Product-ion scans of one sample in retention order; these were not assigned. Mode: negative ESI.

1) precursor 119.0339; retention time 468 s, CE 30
Mass: 61.9874 68.0023 79.9562 94.0290
relative abundance: 95 69 100 72

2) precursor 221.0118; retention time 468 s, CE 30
Mass: 59.0127 148.9902 221.0119
relative abundance: 1 23 100

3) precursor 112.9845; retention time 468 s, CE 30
Mass: 68.9947 72.9920 112.9846 112.9878
relative abundance: 100 2 6 2

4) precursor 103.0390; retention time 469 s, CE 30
Mass: 57.0335 58.9833 59.0127 73.0284 103.0390
relative abundance: 2 2 100 3 25

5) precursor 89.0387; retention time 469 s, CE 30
Mass: 71.0127 87.0077
relative abundance: 100 58

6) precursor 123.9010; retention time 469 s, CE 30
Mass: 79.9564 123.9011
relative abundance: 2 100

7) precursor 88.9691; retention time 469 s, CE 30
Mass: 71.0129 87.0077
relative abundance: 95 100

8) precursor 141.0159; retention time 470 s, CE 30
Mass: 56.9378 59.0127 141.0197
relative abundance: 2 100 22

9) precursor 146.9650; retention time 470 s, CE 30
Mass: 54.0452 57.9745 58.9243 61.9872 66.9787 133.0415 146.9651
relative abundance: 1 3 1 100 1 1 2

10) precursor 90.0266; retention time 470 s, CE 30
Mass: 54.9694 68.9559 69.0120 72.0161 88.0111 90.0268
relative abundance: 1 1 1 3 2 100

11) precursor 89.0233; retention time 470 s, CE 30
Mass: 71.0106 71.0127 85.8845 87.0077 89.0234
relative abundance: 1 2 1 2 100

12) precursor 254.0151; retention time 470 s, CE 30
Mass: 61.9872
relative abundance: 100

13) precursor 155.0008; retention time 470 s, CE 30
Mass: 59.0128 111.0190
relative abundance: 100 2

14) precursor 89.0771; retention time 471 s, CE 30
Mass: 71.0128 87.0077 89.0764
relative abundance: 100 76 34

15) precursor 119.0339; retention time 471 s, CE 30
Mass: 61.9873 74.0573 79.9562 105.9053
relative abundance: 100 17 47 18

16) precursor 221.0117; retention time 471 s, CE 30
Mass: 59.0127 61.9873 148.9902 178.9846 221.0119
relative abundance: 6 1 23 3 100

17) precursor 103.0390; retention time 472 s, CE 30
Mass: 57.0334 58.9833 59.0127 73.0285 103.0390
relative abundance: 4 1 100 3 29

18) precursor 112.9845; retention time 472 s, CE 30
Mass: 68.9575 68.9947 69.0308 69.0331 72.9920 112.9839
relative abundance: 2 100 1 1 1 7

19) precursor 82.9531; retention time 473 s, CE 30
Mass: 55.0178 66.9581 82.9531
relative abundance: 1 4 100

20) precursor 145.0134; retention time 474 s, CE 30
Mass: 50.9823 59.0128 71.0128 99.0807 101.0710 112.9425 115.0025 126.9912 133.1787 145.0138
relative abundance: 27 45 96 41 78 28 86 32 32 100

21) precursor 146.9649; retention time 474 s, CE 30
Mass: 57.9745 61.9872 102.0082 146.9649
relative abundance: 2 100 2 3

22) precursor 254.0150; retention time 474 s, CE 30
Mass: 61.9556 61.9872 62.0179
relative abundance: 2 100 1

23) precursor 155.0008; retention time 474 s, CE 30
Mass: 59.0127
relative abundance: 100

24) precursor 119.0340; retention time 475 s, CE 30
Mass: 52.1732 61.9873 70.2992 79.9564 89.5465 89.8222 95.6848
relative abundance: 20 100 22 27 20 25 31

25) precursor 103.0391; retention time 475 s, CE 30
Mass: 57.0334 59.0127 73.0283 103.0390
relative abundance: 3 100 4 27

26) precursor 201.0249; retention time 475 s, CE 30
Mass: 59.0127 89.0234 157.0348 159.0141 201.0250
relative abundance: 100 4 13 2 31

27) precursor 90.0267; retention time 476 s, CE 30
Mass: 71.9754 72.0161 88.0111 90.0267
relative abundance: 1 2 1 100

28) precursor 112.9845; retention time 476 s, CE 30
Mass: 68.9576 68.9947 72.9921 112.9846
relative abundance: 1 100 1 6

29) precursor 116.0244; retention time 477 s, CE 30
Mass: 65.0133 74.0237 89.0134 116.0244
relative abundance: 2 1 17 100

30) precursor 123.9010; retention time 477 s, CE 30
Mass: 79.9563 96.9921 123.9011
relative abundance: 1 1 100

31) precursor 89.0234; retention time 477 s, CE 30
Mass: 66.9447 71.0128 82.9894 87.0077 89.0234
relative abundance: 1 2 1 2 100

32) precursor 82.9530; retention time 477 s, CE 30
Mass: 55.0178 66.9582 82.9532
relative abundance: 1 3 100

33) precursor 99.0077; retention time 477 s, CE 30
Mass: 59.0128 71.0128 82.9530 99.0077
relative abundance: 9 100 7 79

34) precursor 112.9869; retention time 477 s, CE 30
Mass: 68.9947 72.9920 112.9845 112.9875
relative abundance: 100 2 5 3

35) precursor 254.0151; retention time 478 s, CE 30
Mass: 61.9556 61.9872 62.0198
relative abundance: 2 100 1

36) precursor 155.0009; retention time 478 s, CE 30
Mass: 59.0127
relative abundance: 100

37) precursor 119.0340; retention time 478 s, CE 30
Mass: 61.9873 69.8839 79.9563 86.8984 93.0336 94.0287
relative abundance: 100 9 13 10 11 13

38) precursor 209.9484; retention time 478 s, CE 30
Mass: 61.9872 209.9486
relative abundance: 100 99

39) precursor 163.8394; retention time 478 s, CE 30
Mass: 147.0443 163.8396
relative abundance: 1 100

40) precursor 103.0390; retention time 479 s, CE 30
Mass: 57.0335 58.9833 59.0127 59.0415 73.0284 103.0391
relative abundance: 4 1 100 1 4 30

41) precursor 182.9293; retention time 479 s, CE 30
Mass: 61.9557 61.9872 182.9294
relative abundance: 1 77 100

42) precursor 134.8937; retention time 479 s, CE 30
Mass: 99.9246 134.8936
relative abundance: 1 100

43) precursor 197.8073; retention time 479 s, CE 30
Mass: 61.9872 103.9755 112.9845 160.8413 162.8383 197.8075
relative abundance: 1 1 1 23 60 100

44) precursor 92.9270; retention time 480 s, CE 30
Mass: 65.0134 65.9974 85.8832 92.9270
relative abundance: 9 3 1 100

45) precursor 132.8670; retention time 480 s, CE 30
Mass: 132.8391 132.8669 132.8991
relative abundance: 1 100 21

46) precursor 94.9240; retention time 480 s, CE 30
Mass: 68.0130 76.9251 76.9690 79.9564 94.9240
relative abundance: 1 1 56 1 100

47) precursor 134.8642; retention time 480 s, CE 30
Mass: 99.9246 134.8645
relative abundance: 3 100

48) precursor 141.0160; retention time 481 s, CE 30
Mass: 59.0128 61.0639 74.0992 110.0887 112.9869 141.0197
relative abundance: 100 3 2 3 4 25

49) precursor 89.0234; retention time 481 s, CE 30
Mass: 71.0128 85.8867 87.0078 89.0234
relative abundance: 2 1 2 100

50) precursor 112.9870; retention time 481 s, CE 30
Mass: 68.9576 68.9947 69.0311 69.0330 72.9922 85.0173 85.0285 98.1312 112.9838 112.9871
relative abundance: 3 100 3 2 4 1 2 1 4 8

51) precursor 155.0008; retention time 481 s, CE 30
Mass: 58.9834 59.0127 59.0411 59.0430 61.9873 94.9241 96.9211 110.9429
relative abundance: 3 100 1 1 14 2 1 2

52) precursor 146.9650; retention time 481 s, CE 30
Mass: 61.9559 61.9872 62.0196 76.8765 93.1081 146.9651
relative abundance: 2 100 1 1 2 2

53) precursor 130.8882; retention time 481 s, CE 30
Mass: 61.9872 87.0440 130.8883
relative abundance: 4 1 100

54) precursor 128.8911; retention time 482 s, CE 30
Mass: 57.0335 67.0178 128.8912
relative abundance: 1 1 100

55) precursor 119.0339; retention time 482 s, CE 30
Mass: 61.9873 77.1862 79.9564 94.0287
relative abundance: 100 7 12 8

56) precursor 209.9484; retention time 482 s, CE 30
Mass: 61.9557 61.9873 62.0179 62.0199 144.0011 209.9486
relative abundance: 3 99 1 1 1 100

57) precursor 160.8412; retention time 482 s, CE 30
Mass: 61.9872 116.9167 160.8415
relative abundance: 1 4 100

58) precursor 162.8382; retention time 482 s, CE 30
Mass: 61.9872 103.0027 118.9916 162.8387
relative abundance: 1 1 2 100

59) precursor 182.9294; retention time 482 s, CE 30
Mass: 61.9557 61.9872 182.9294
relative abundance: 2 73 100

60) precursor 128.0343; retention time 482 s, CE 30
Mass: 82.0287 121.1073 128.0344
relative abundance: 2 1 100

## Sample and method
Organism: Mus musculus
Instrument: Thermo Q Exactive HF-X Orbitrap
Sample: extract: acetonitrile/methanol/water 4/4/2; material: Liver; treatment: fasting 18 h; genotype: hepatic Pptc7 knockout; method: HILIC negative mode; chromatography: HILIC; Merck ZIC-HILIC (2.1x100 mm, 3.5 μm)
Data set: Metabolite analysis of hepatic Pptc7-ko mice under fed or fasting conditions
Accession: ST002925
